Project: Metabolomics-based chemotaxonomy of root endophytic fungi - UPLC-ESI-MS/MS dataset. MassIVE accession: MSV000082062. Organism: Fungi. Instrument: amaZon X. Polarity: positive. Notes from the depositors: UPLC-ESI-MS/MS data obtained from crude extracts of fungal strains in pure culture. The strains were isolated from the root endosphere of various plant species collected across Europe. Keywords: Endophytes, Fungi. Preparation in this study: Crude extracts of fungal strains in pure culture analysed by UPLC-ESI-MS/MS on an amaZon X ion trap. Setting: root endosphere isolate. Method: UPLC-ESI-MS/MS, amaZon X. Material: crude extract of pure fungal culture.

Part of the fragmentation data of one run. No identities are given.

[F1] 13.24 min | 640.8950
{"data": [[283.1368, 999], [312.2252, 172], [313.0529, 154], [447.0860, 131], [484.1154, 138], [521.2095, 130], [557.2856, 128], [559.9908, 164], [621.4396, 311], [624.4286, 128]]}

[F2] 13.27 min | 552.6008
{"data": [[270.0632, 108], [270.2833, 87], [283.2553, 87], [296.1591, 999], [298.2119, 131], [300.0654, 77], [311.2365, 125], [515.3993, 78], [533.2650, 418], [534.3735, 108]]}

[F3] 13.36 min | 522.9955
{"data": [[270.1405, 999], [271.1669, 149], [298.1871, 891], [299.1702, 243]]}

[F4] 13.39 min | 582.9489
{"data": [[298.1918, 818], [299.0187, 178], [300.2586, 83], [311.1720, 999], [312.0511, 128], [312.2214, 78], [359.9284, 64], [565.2992, 51]]}

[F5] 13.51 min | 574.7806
{"data": [[259.0298, 209], [260.0976, 126], [276.1718, 136], [280.1068, 420], [376.1263, 270], [493.2515, 96], [538.3862, 838], [539.3632, 210], [556.4402, 999], [557.3730, 526]]}

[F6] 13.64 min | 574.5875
{"data": [[276.0636, 325], [294.1154, 143], [395.0855, 313], [510.5874, 154], [538.4056, 636], [539.3279, 153], [539.5204, 205], [540.4595, 133], [556.4445, 999], [557.4255, 472]]}

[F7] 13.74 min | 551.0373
{"data": [[188.9282, 43], [266.1470, 91], [284.9934, 46], [298.1741, 999], [299.1591, 162], [311.2408, 52], [329.1906, 47], [338.9706, 129], [519.2091, 49], [535.2415, 119]]}

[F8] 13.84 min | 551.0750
{"data": [[240.0537, 76], [296.1472, 161], [298.1485, 999], [299.2615, 201], [311.0842, 115], [326.3969, 304], [406.2722, 60], [479.2090, 78], [532.4897, 62], [534.3656, 107]]}

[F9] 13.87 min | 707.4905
{"data": [[405.0530, 82], [452.1881, 81], [476.3555, 218], [509.1789, 85], [607.3345, 351], [626.4639, 81], [627.2365, 170], [663.4052, 999], [693.2198, 280], [705.4263, 459]]}

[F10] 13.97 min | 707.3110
{"data": [[346.9599, 319], [365.1156, 206], [476.1155, 188], [525.0847, 170], [551.2155, 218], [607.2535, 999], [661.3923, 238], [663.4727, 537], [705.3877, 470], [705.5756, 229]]}

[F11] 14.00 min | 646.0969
{"data": [[180.8658, 438], [339.0219, 535], [475.0853, 999], [489.0845, 428], [507.4905, 563], [518.2092, 429], [534.6823, 669], [565.2352, 725], [601.3654, 899], [627.3347, 552]]}

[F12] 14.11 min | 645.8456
{"data": [[366.9600, 597], [555.3033, 566], [563.2194, 999], [563.8657, 779], [564.1844, 515], [565.0551, 464], [583.1793, 634], [587.2098, 710], [606.2721, 423], [629.3340, 520]]}

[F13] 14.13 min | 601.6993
{"data": [[279.0842, 280], [279.9273, 209], [395.3344, 266], [459.1477, 240], [470.2402, 555], [519.8951, 422], [565.3971, 313], [582.4852, 999], [583.2756, 371], [584.5533, 245]]}

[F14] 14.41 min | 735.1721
{"data": [[385.0401, 248], [386.1528, 92], [501.1998, 775], [502.1666, 291], [519.1793, 699], [520.1152, 305], [652.9031, 85], [653.2767, 999], [653.9502, 94], [654.3230, 389]]}

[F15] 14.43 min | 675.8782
{"data": [[388.9520, 999], [390.0157, 226], [418.9242, 633], [420.0094, 313], [436.9881, 279], [489.1779, 187], [541.2146, 626], [542.0855, 189], [593.1485, 233], [606.3471, 214]]}

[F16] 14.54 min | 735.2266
{"data": [[502.3167, 502], [534.0842, 377], [577.3655, 319], [592.4912, 501], [635.9594, 275], [654.1622, 499], [654.3691, 606], [691.6157, 402], [733.3356, 999], [733.6312, 809]]}

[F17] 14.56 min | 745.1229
{"data": [[607.3204, 139], [608.2991, 92], [663.3629, 999], [664.3594, 460], [665.3438, 107]]}

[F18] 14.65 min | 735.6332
{"data": [[519.0120, 52], [533.1824, 46], [653.3487, 499], [653.8321, 41], [654.3044, 999], [654.8782, 48], [655.2991, 277]]}

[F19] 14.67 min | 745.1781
{"data": [[607.2719, 178], [608.2223, 77], [662.8740, 52], [663.3813, 999], [664.3859, 449], [665.3632, 68]]}

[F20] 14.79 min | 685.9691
{"data": [[330.9281, 750], [403.9620, 904], [428.1392, 999], [429.0056, 629], [495.2716, 814], [559.2406, 780], [583.1794, 945], [619.7715, 747], [648.7093, 663], [666.6179, 971]]}

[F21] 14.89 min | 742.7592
{"data": [[607.2561, 147], [608.2800, 146], [663.3575, 999], [664.3596, 462]]}

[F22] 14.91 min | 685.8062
{"data": [[271.7406, 322], [300.2108, 266], [302.3343, 263], [355.0757, 297], [428.1260, 434], [583.3661, 422], [603.2727, 340], [666.7099, 999], [668.3605, 390], [669.4382, 648]]}

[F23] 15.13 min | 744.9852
{"data": [[607.2980, 164], [608.2302, 50], [608.4302, 53], [609.2683, 60], [663.3537, 863], [664.3434, 999], [665.3945, 106], [714.5850, 44]]}

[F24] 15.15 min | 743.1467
{"data": [[607.2730, 129], [608.3340, 53], [663.3799, 999], [664.3647, 354], [665.4004, 70]]}

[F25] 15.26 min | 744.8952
{"data": [[557.6052, 72], [660.9993, 79], [662.3354, 57], [663.3195, 139], [664.3633, 999], [665.3077, 169], [666.4617, 57], [687.2407, 52], [697.2404, 50]]}

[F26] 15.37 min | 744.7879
{"data": [[574.3032, 190], [607.3033, 225], [613.1152, 144], [662.0236, 266], [663.4020, 213], [664.3297, 999], [665.3038, 323], [665.5651, 310], [677.4282, 260], [704.9915, 278]]}

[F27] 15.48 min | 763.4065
{"data": [[479.2307, 227], [529.1755, 436], [530.1501, 209], [530.4449, 211], [547.3536, 271], [548.1114, 412], [549.2272, 230], [681.2809, 265], [682.3152, 999], [682.4926, 532]]}

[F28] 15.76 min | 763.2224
{"data": [[561.1624, 53], [681.4144, 999], [682.3480, 483], [683.3595, 122]]}

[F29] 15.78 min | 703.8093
{"data": [[418.9947, 780], [563.4711, 912], [564.3407, 439], [569.2901, 999], [570.1941, 175], [620.2595, 216], [620.4455, 120], [621.1669, 271], [621.3834, 190], [622.2026, 128]]}

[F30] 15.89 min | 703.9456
{"data": [[419.1797, 77], [421.0866, 49], [479.2415, 50], [561.3348, 100], [563.3297, 999], [564.4194, 500], [569.1624, 118], [577.3344, 145], [621.2735, 138], [623.1437, 109]]}

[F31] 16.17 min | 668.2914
{"data": [[586.3292, 455], [587.2942, 999], [588.3170, 197], [589.3826, 64]]}

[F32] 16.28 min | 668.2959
{"data": [[370.0840, 64], [485.3350, 53], [535.1151, 49], [540.0856, 82], [566.0842, 99], [586.3364, 359], [587.3073, 999], [588.3561, 274], [649.6157, 128], [666.4556, 61]]}

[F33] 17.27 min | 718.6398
{"data": [[576.3221, 68], [577.3794, 999], [577.6456, 106], [578.4151, 336]]}
